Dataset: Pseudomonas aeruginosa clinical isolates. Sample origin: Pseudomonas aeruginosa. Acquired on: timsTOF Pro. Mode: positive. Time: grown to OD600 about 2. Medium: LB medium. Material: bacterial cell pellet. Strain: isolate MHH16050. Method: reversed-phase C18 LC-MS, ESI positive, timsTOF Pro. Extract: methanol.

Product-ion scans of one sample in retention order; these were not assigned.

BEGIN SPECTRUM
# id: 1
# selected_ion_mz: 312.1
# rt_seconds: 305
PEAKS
55.8  718
69.7  365
70.7  9999
72.7  3479
83.6  385
84.6  812
86.6  750
87.6  541
93.5  292
110.4  740
116.3  1312
120.3  344
124.2  302
126.2  292
129.3  583
139.2  396
143.1  458
154.0  312
155.1  281
167.1  469
168.9  385
169.1  1655
194.9  344
196.9  1489
212.9  7821
212.9  260
213.9  406
226.8  260
230.9  250
235.9  302
246.8  500
253.8  302
261.9  365
264.8  333
270.8  344
294.7  260
END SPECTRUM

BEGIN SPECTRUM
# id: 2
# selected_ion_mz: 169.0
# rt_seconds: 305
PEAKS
70.7  9999
71.7  309
72.7  1421
96.5  1019
98.5  1660
113.4  369
124.3  563
141.1  244
141.2  1333
142.2  323
169.0  8632
END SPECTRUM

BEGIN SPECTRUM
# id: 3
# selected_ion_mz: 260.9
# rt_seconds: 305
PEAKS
56.8  1654
70.7  242
84.6  9999
85.6  451
85.6  390
86.6  9325
102.4  4065
129.2  222
132.3  5815
133.3  383
141.2  204
196.9  3086
197.9  352
242.9  441
END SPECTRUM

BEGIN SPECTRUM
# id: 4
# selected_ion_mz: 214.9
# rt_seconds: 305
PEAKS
55.8  2193
57.8  436
67.7  531
69.7  1389
70.7  5356
72.7  9999
74.6  545
74.7  449
80.6  504
84.6  1186
85.5  518
86.6  2044
95.5  763
102.4  1362
116.3  7729
117.3  1063
139.1  558
141.2  368
152.0  313
165.9  422
170.0  368
170.0  232
175.0  477
181.9  368
198.9  558
207.9  354
214.9  436
END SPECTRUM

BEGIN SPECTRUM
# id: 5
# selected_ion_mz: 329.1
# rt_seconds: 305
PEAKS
70.7  1993
70.7  9999
81.6  1601
84.6  1830
85.6  1273
86.6  3332
93.5  1601
96.5  1307
101.5  1470
101.5  1405
110.4  1209
111.4  1176
111.4  1273
123.2  1307
136.2  8559
159.1  1372
169.0  1110
170.0  1012
176.9  1797
192.9  1601
192.9  1601
197.9  1241
201.9  1078
211.9  1273
214.9  7773
215.9  1699
224.9  1699
228.9  1503
243.8  1110
246.7  1241
248.9  3235
252.9  1437
256.9  1372
266.9  1339
294.9  2873
295.9  1110
END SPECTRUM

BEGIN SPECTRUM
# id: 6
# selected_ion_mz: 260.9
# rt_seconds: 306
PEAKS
56.8  1308
70.7  254
84.6  9999
85.6  309
86.6  8915
87.6  363
102.4  4414
129.2  266
132.3  8749
133.3  400
141.2  458
196.9  5156
197.9  253
224.9  234
242.9  879
END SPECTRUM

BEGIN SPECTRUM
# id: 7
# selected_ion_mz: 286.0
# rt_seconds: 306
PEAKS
70.7  9999
71.7  298
84.6  257
86.6  1240
87.6  203
183.0  1460
184.0  270
189.0  555
END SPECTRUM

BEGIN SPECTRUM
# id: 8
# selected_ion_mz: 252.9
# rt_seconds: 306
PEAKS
70.7  882
70.7  6699
71.7  833
82.6  1078
83.6  2451
84.6  2517
85.6  948
86.6  1242
88.5  882
93.5  2484
103.4  931
110.4  8725
116.3  1111
121.3  1438
122.3  997
129.3  1209
146.1  751
155.1  1209
156.1  1111
158.0  588
167.1  1045
169.0  474
178.9  654
194.0  1062
194.9  9999
212.9  604
217.8  523
234.8  735
234.9  654
234.9  441
END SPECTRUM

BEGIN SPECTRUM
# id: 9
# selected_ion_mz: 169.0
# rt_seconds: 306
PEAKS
67.7  520
70.7  9999
71.7  392
72.7  2169
84.6  314
85.6  491
91.5  373
92.5  520
96.5  540
97.5  275
98.5  962
99.5  383
108.4  383
117.2  324
118.3  334
129.1  285
141.2  1030
142.2  236
142.2  265
169.0  4926
END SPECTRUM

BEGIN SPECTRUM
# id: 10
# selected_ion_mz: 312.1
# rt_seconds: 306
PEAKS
55.8  299
56.8  344
69.7  305
70.7  9999
71.7  676
72.7  1500
84.6  1149
86.6  487
98.5  734
110.4  591
116.3  357
126.3  390
130.3  318
136.2  299
146.1  383
156.1  656
167.5  312
168.0  201
169.1  1786
180.9  273
186.0  253
196.9  792
212.9  5703
213.9  1000
228.9  221
284.8  260
290.5  299
END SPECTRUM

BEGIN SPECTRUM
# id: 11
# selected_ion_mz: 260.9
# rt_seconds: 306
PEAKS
56.8  1667
84.6  9999
84.6  244
85.6  566
86.6  7582
87.6  497
102.4  4350
103.4  286
129.2  319
132.3  6445
133.3  597
141.2  526
152.1  233
196.9  3457
242.9  735
243.9  273
END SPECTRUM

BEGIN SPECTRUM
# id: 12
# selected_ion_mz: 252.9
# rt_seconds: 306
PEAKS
55.8  953
66.7  818
70.7  3349
83.6  2754
84.6  610
84.6  1875
93.5  1012
98.5  2396
110.4  9999
112.4  699
114.3  818
116.3  699
121.3  2203
122.3  685
129.3  1369
141.2  848
144.2  848
148.1  521
150.0  357
153.1  625
155.1  580
156.1  357
158.1  521
166.1  446
167.1  2038
175.0  417
181.0  521
192.9  1533
194.0  1742
194.9  8036
208.9  387
211.9  893
216.7  729
219.9  521
231.9  357
234.9  1786
END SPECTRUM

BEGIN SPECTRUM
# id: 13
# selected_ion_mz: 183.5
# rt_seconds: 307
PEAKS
54.8  304
56.8  1305
57.8  450
66.7  333
69.7  1097
70.7  2688
81.6  1120
82.6  991
83.6  7094
84.6  314
86.6  1670
87.6  234
93.5  3877
94.5  320
110.4  9999
111.4  640
END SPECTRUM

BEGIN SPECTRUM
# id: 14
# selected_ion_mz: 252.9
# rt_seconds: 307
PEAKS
70.7  5566
80.6  1681
82.6  1014
83.6  5976
84.6  1348
85.6  887
86.6  967
91.5  919
98.5  1220
102.4  1046
104.4  919
110.4  9999
111.4  935
121.3  2076
129.3  1236
138.2  713
138.2  1362
148.1  586
152.1  507
156.1  919
165.1  586
167.1  507
167.9  428
176.0  396
188.9  777
194.0  1362
194.9  9716
211.9  491
219.9  428
223.9  444
234.9  1695
239.9  983
252.9  460
END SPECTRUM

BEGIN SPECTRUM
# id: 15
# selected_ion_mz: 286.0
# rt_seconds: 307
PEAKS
70.7  9999
71.7  557
72.7  290
84.6  321
86.6  1284
114.4  210
183.0  1095
189.0  409
END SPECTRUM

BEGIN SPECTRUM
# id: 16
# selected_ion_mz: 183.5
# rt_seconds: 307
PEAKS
56.8  1477
57.8  363
69.7  1155
70.7  2912
81.6  748
82.6  897
83.6  5400
84.6  200
86.6  1498
93.5  3269
95.5  344
110.4  9999
111.4  525
END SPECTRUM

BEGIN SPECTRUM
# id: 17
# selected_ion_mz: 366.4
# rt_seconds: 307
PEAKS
56.8  463
69.7  266
70.7  436
81.6  225
82.6  204
83.6  1359
84.6  892
86.6  1532
93.5  436
94.5  344
95.5  681
110.4  9999
111.4  729
116.3  551
120.3  300
129.3  252
138.2  630
156.1  300
165.1  208
166.0  6196
167.0  446
173.0  215
178.0  323
190.0  272
207.0  300
222.9  1911
223.9  296
233.9  1948
234.9  1137
250.9  4304
252.9  651
END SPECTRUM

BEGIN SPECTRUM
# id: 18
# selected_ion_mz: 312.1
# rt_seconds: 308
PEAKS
55.8  497
61.8  246
70.7  9999
71.7  543
72.7  1972
83.6  355
84.6  492
84.6  475
91.5  846
98.5  366
104.4  274
107.4  269
110.4  1057
116.3  960
123.3  286
136.2  417
155.1  217
156.1  257
158.1  211
166.0  206
166.0  394
166.1  263
169.1  829
175.0  240
176.0  217
180.0  229
196.9  709
201.9  211
212.9  7558
213.9  743
221.9  263
230.9  314
END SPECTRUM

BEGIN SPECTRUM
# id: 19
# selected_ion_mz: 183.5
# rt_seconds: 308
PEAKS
54.8  346
56.8  1471
57.8  424
69.7  910
70.7  2524
81.6  936
82.6  699
83.6  5864
86.6  1686
93.5  3742
94.5  237
95.5  217
110.4  9999
111.4  533
END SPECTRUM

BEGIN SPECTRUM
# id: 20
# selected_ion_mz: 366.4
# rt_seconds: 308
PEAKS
69.7  482
70.7  316
72.7  293
78.6  297
81.6  792
83.6  1081
86.6  3022
93.5  764
94.5  363
95.5  625
110.4  9999
111.4  405
111.4  822
116.3  602
120.3  367
122.3  494
138.2  795
148.1  224
149.1  456
166.0  7133
167.0  606
178.0  1203
179.0  212
190.0  320
207.0  293
220.9  270
222.9  2817
223.9  285
233.9  2956
234.9  1355
235.9  309
250.9  4860
251.9  702
252.9  1305
END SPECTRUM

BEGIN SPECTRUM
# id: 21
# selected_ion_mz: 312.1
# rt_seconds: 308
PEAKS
55.8  330
57.7  282
58.8  288
70.7  9999
71.7  474
72.7  1200
84.6  984
86.6  618
87.6  306
95.5  768
98.5  624
110.4  864
116.3  1542
126.3  702
129.3  294
164.0  228
169.1  1902
180.9  282
181.4  390
196.9  1326
212.9  4240
213.9  1038
223.8  258
277.9  252
END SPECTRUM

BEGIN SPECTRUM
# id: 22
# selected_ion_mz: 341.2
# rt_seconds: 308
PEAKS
70.7  9999
71.7  931
71.7  1064
72.7  1241
84.6  1817
86.6  1241
87.6  864
98.5  997
110.4  1640
116.3  1440
120.3  5869
127.3  1086
129.3  1484
133.2  1551
137.2  997
152.1  776
154.6  975
156.1  1329
157.0  776
158.1  997
162.1  975
181.0  1573
185.0  665
190.9  909
194.9  1020
196.9  709
206.9  1396
207.9  687
208.9  1285
227.9  1307
229.9  4875
233.9  665
240.9  1396
243.9  1573
278.9  1064
304.9  754
END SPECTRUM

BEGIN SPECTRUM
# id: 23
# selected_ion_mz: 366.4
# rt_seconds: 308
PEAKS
70.7  292
74.7  743
81.6  305
82.6  218
83.6  583
84.6  272
84.6  307
86.6  1618
93.5  579
94.5  283
95.5  892
110.4  8778
111.4  318
116.3  843
138.2  499
156.1  768
166.0  9999
167.0  1057
178.0  881
222.9  3266
223.9  347
233.9  3281
234.9  1603
235.9  200
250.9  5053
251.9  456
252.9  1636
253.9  254
END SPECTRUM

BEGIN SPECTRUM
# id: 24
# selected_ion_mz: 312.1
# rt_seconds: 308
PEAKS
70.7  9999
71.7  541
72.7  2763
83.6  475
84.6  1157
84.6  1332
86.6  1198
91.5  632
98.5  1299
102.4  424
110.4  649
116.3  2605
130.2  408
130.3  491
136.1  316
136.2  932
150.1  333
156.1  291
163.6  458
165.0  391
166.0  441
169.1  2180
170.1  449
175.0  308
180.9  666
182.0  433
183.0  291
196.9  724
206.9  291
212.9  8813
212.9  300
213.9  616
218.8  308
230.9  308
246.8  524
256.9  458
END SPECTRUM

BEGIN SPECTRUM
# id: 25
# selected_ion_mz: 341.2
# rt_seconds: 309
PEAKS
57.8  734
70.7  9999
71.7  1449
74.7  873
83.6  793
84.6  754
86.6  1963
87.6  833
99.5  734
102.4  773
108.4  674
110.4  754
113.4  674
130.3  754
131.2  952
133.2  1070
146.1  1289
156.1  873
157.1  853
158.1  773
161.9  754
166.1  992
168.0  674
173.0  912
180.9  814
181.0  1052
181.0  714
182.0  674
196.9  873
200.8  654
229.9  1726
235.9  793
237.8  654
243.9  3886
303.0  635
322.0  734
END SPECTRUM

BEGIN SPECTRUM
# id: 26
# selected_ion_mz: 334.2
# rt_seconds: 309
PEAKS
55.8  276
56.8  1211
58.8  305
70.7  789
74.7  2376
81.6  259
84.6  284
86.6  3330
87.6  288
101.5  1040
111.4  309
120.3  547
130.2  313
132.3  263
138.2  251
142.2  522
143.2  355
155.1  276
158.0  301
169.1  535
187.0  9999
188.0  1207
194.9  209
198.9  200
202.9  221
211.9  405
214.9  1366
215.9  271
232.9  205
232.9  464
236.9  230
END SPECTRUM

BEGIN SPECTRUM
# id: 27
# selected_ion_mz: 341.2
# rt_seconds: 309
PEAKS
54.8  3589
70.7  9999
71.7  1522
72.7  2247
84.6  2210
85.6  1594
86.6  1739
95.5  1667
101.5  1413
110.4  2429
111.4  1594
111.4  1667
120.3  3405
129.3  3008
134.1  1268
138.2  3950
139.2  1848
142.1  1051
153.0  1159
154.1  2536
156.1  1159
157.1  1631
178.9  1087
181.0  1124
182.5  1377
201.9  1124
206.9  2247
208.9  1124
225.9  1776
229.9  1196
236.8  1196
237.7  1233
243.9  2500
244.9  1124
245.9  1087
267.9  1413
END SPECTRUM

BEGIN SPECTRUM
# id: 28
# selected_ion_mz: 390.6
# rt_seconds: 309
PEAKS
56.8  816
68.7  460
70.7  565
84.6  8734
85.6  452
86.6  9999
87.6  1058
93.5  460
102.4  3244
109.4  299
110.4  299
115.3  299
128.3  323
130.2  2785
131.3  323
136.2  533
141.2  291
148.1  5375
149.1  622
149.1  404
152.1  428
162.0  347
187.9  331
196.0  315
196.9  2890
198.9  299
198.9  307
214.9  6176
215.9  847
224.9  573
239.8  597
240.8  847
242.9  767
258.8  1566
260.9  920
316.0  363
END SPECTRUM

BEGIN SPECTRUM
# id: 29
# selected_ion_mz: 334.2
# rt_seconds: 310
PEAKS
56.8  673
70.7  684
72.7  236
74.7  3213
84.6  275
84.6  420
86.6  3574
87.6  250
101.5  1154
102.4  223
120.3  835
142.2  388
143.2  456
169.1  335
187.0  9999
188.0  748
214.9  585
215.9  217
288.0  203
END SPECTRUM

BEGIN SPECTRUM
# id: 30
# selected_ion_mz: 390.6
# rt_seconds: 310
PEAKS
56.8  568
57.8  330
60.8  484
70.7  1249
84.6  9765
85.6  1229
86.6  9999
87.6  786
94.5  267
97.5  302
102.4  5439
129.2  660
130.2  1130
131.3  365
132.3  365
136.2  421
142.2  330
148.1  4780
149.1  1102
149.1  471
150.1  267
152.1  372
170.0  316
173.0  344
195.9  344
195.9  295
196.9  2463
197.9  933
207.2  267
214.9  7031
215.9  618
224.9  751
242.9  772
258.8  568
260.9  484
283.9  358
END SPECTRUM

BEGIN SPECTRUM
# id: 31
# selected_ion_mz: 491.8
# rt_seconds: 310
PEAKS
56.8  825
70.7  863
70.7  547
74.7  455
84.6  3654
86.6  9999
87.6  1048
88.5  478
88.6  378
98.4  370
102.4  2512
112.4  301
130.2  833
133.2  3300
135.2  393
136.2  701
152.1  293
171.0  316
172.0  316
179.0  293
181.9  609
192.4  308
199.9  331
202.9  409
216.9  2074
224.9  339
228.9  539
242.9  424
243.8  293
244.8  5380
245.8  532
245.9  2120
262.9  378
285.9  370
313.0  301
358.3  555
END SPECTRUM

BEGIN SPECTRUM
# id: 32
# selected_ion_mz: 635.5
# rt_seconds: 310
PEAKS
56.8  540
70.7  743
70.7  7621
71.7  581
74.6  473
74.7  514
84.6  1487
84.6  3742
102.4  473
110.4  473
122.3  446
129.3  4040
130.2  1540
130.3  446
139.2  473
162.0  581
166.0  1865
171.0  770
172.0  986
188.9  486
198.9  1514
232.8  460
239.9  649
240.9  460
252.9  473
262.9  9999
263.9  851
264.9  500
366.4  460
369.4  986
432.0  500
460.4  865
542.6  784
571.2  581
617.1  1378
635.5  7568
END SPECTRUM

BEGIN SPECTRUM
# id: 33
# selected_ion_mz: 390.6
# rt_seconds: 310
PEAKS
56.8  333
71.7  265
84.6  4892
84.6  272
85.6  318
85.6  209
86.6  9999
87.6  240
97.5  258
102.4  4174
103.4  209
129.2  315
130.2  2311
131.2  209
131.3  364
141.2  326
144.1  219
147.1  255
148.1  6445
149.1  870
170.0  421
196.9  4985
197.0  216
197.9  354
213.9  287
214.9  7123
215.9  1207
224.9  884
228.9  258
240.8  251
241.8  318
242.9  824
258.8  633
260.9  673
261.9  517
276.9  258
END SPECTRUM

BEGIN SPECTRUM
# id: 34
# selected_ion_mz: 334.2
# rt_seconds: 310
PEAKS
56.8  1116
57.8  669
70.7  402
72.7  521
74.7  3112
84.6  588
86.6  250
86.6  3737
87.6  229
100.5  250
101.5  363
110.4  299
120.3  373
132.3  211
142.2  659
143.2  395
169.1  623
173.0  229
187.0  9999
188.0  961
214.9  486
232.9  310
271.9  430
272.9  233
END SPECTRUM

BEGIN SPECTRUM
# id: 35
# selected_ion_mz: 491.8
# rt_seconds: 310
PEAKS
56.8  596
69.7  575
70.7  662
72.7  276
74.7  206
84.6  2126
85.6  222
86.6  9999
95.5  341
99.5  217
101.5  228
102.4  1941
110.4  417
112.4  352
132.1  238
133.2  2027
136.2  282
152.1  271
154.1  217
169.0  238
183.9  276
198.9  320
200.9  228
202.9  260
216.9  1501
217.9  233
228.9  521
244.8  4206
245.8  407
245.9  1822
246.9  331
261.2  211
282.9  211
312.0  444
358.3  276
383.0  233
END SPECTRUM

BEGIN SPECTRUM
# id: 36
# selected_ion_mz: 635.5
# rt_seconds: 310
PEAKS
70.7  6860
71.7  744
74.7  975
84.6  1504
84.6  2016
85.6  545
86.6  1058
101.5  512
102.4  677
112.4  512
112.4  760
113.4  545
129.3  4497
130.2  1223
135.2  793
139.2  612
149.1  628
150.1  677
151.1  579
166.0  1207
167.0  744
181.0  710
182.9  909
194.9  512
198.9  1256
206.9  579
221.9  1339
262.9  9999
263.9  1388
264.9  512
352.3  661
362.2  677
570.2  1670
617.1  644
634.0  661
635.5  5800
END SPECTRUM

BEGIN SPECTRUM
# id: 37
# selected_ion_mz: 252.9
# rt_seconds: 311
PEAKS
56.8  438
70.7  1672
83.6  1681
84.6  465
86.6  479
93.5  751
97.5  290
110.4  9999
111.4  226
111.4  447
112.4  235
116.3  1875
120.3  221
121.3  263
129.3  336
138.2  368
138.2  263
156.1  908
162.1  267
194.0  484
194.9  3076
220.9  212
234.9  1470
236.9  295
252.8  239
252.9  217
END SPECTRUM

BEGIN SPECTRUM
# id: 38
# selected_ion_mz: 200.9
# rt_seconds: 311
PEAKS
60.8  4033
69.7  707
70.7  398
84.6  886
86.6  9999
87.6  618
87.6  588
107.9  448
112.4  438
113.3  408
114.3  508
114.4  787
126.3  618
127.3  608
128.3  1315
130.2  498
142.7  498
147.0  299
153.1  289
155.1  438
157.1  309
158.1  348
171.0  229
173.0  1086
183.0  309
183.0  906
200.9  438
END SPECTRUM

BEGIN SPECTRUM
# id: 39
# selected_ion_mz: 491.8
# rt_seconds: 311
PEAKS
56.8  528
69.7  1167
70.7  482
70.7  684
74.7  541
84.6  2119
84.6  437
85.6  326
86.6  9999
87.6  951
88.5  443
102.4  1571
112.4  508
129.3  280
133.2  1584
136.2  378
136.2  1669
144.1  254
147.1  449
198.9  482
200.9  384
202.9  371
216.9  3088
217.9  254
225.9  274
227.8  352
227.9  274
228.9  698
244.8  4047
244.9  261
245.9  1532
248.8  274
310.0  319
312.0  274
341.2  267
426.8  287
END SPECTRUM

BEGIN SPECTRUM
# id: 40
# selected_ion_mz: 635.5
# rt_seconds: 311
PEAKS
56.8  884
70.7  4892
84.6  3015
84.6  5087
86.6  867
87.6  867
110.4  1444
111.4  776
129.3  8700
130.2  939
131.3  776
155.1  1191
156.1  1083
157.1  740
163.1  650
166.0  3430
198.9  1697
199.9  632
201.9  830
202.9  812
211.8  740
221.9  848
239.9  1119
251.9  668
262.9  9999
263.9  758
361.3  758
369.4  1227
374.4  812
416.8  740
420.9  830
454.2  704
501.4  632
571.2  1065
617.1  1498
635.5  7275
END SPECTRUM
